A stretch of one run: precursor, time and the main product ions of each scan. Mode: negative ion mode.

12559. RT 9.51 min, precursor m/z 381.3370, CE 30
ms2 = [(54.3312,82),(69.5161,90),(138.2257,100),(144.1855,77)]

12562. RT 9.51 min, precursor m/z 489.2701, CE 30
ms2 = [(59.0139,100),(119.0250,43),(322.9529,42)]

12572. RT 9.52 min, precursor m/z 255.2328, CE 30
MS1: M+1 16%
ms2 = [(87.0086,1),(255.2325,100)]

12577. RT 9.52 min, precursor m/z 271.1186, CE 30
ms2 = [(59.0139,82),(271.1192,100)]

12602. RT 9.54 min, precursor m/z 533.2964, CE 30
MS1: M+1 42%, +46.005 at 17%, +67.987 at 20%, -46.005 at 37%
ms2 = [(59.0139,100),(67.8999,47),(71.8896,67),(157.1185,62),(210.1367,53),(439.4429,60)]

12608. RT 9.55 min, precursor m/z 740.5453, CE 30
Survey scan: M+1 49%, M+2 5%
ms2 = [(152.9958,7),(171.0067,2),(227.2028,2),(241.2174,30),(242.2218,2),(251.2023,3),(253.2174,6),(265.2181,11),(267.2350,4),(279.2327,10),(288.2507,3),(288.2592,2),(288.2925,100),(289.2971,4),(305.2494,5),(377.2096,3),(469.2560,4),(740.5441,33)]

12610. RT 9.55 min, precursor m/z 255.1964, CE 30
ms2 = [(150.1468,6),(255.1972,100)]

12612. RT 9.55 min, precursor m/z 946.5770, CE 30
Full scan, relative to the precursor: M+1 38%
ms2 = [(141.0167,100),(301.2181,6),(533.8020,4)]

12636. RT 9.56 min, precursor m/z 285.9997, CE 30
ms2 = [(59.0139,100),(65.9047,43),(74.9440,38)]

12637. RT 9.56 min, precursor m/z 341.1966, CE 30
ms2 = [(59.0139,100),(84.0400,63),(87.0083,73),(267.9655,60),(302.8152,61)]

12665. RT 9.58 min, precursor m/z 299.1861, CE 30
ms2 = [(59.0139,74),(299.1886,100)]

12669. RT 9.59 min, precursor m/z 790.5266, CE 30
ms2 = [(168.0433,11),(203.1806,6),(224.0693,8),(257.2271,18),(258.2310,13),(281.2085,3),(281.2485,78),(282.2522,32),(282.2901,2),(295.2635,7),(301.1720,2),(301.2171,100),(301.2615,3),(302.2208,49),(506.3251,10),(507.3291,5),(755.7123,2),(790.5378,3)]

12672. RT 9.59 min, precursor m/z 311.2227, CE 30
ms2 = [(223.2074,61),(311.2221,100)]

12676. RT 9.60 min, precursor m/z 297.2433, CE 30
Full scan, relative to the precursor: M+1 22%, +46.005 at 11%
ms2 = [(223.9304,4),(297.2431,100)]

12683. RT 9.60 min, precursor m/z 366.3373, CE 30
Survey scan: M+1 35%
ms2 = [(128.9659,8),(247.0651,7),(277.3098,7),(279.1167,7),(366.3386,100)]

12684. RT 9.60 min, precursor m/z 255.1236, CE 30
ms2 = [(211.1344,70),(255.1241,100)]

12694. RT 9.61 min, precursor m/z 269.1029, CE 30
ms2 = [(251.1622,100)]

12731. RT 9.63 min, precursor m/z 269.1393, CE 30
ms2 = [(72.9925,100)]

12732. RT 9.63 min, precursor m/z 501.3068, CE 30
ms2 = [(57.0347,27),(58.9059,28),(59.0140,100),(184.0808,32),(253.1754,32)]

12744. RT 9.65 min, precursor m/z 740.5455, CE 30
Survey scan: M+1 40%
ms2 = [(152.9956,8),(171.0060,3),(227.0318,1),(241.2172,37),(242.2217,2),(287.2859,1),(288.2924,100),(289.2957,5),(377.2106,3),(451.2467,2),(469.2560,4),(498.3203,1),(740.5460,33)]

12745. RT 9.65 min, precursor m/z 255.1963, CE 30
ms2 = [(87.0086,10),(255.1972,100)]

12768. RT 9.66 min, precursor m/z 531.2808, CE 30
ms2 = [(59.0138,100),(87.0090,43),(313.9273,41),(339.7538,42),(425.3432,40)]

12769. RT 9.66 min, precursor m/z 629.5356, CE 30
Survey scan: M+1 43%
ms2 = [(140.0838,91),(387.5036,100)]

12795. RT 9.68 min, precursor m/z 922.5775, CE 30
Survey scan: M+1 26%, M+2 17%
ms2 = [(134.0591,9),(141.0169,100),(278.8564,9),(340.2396,10),(713.8190,10)]

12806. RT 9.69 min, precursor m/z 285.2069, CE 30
ms2 = [(59.0138,83),(285.2076,100)]

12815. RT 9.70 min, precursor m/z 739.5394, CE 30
ms2 = [(152.9957,9),(171.0062,4),(227.0320,1),(241.1855,1),(241.2172,41),(287.2862,22),(288.2924,100),(377.2108,2),(451.2452,3),(469.2568,6),(739.5364,8)]

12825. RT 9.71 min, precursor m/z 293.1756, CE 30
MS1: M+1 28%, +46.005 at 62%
ms2 = [(126.8555,44),(192.1196,44),(193.1600,100),(229.9962,48),(249.1846,83),(293.1733,53)]

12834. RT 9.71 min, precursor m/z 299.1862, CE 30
ms2 = [(59.0139,53),(87.0087,42),(91.0387,30),(299.1896,100)]

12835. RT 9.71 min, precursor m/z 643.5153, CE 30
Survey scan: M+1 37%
ms2 = [(166.0564,63),(241.0484,65),(470.2371,75),(578.5024,100),(607.5223,82)]

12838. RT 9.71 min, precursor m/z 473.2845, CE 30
ms2 = [(59.0138,36),(87.0090,12),(113.0610,7),(473.2826,100)]

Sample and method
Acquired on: Thermo Orbitrap ID-X Tribrid
Method: negative mode lipidomics, C18
Run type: pooled QC
Sample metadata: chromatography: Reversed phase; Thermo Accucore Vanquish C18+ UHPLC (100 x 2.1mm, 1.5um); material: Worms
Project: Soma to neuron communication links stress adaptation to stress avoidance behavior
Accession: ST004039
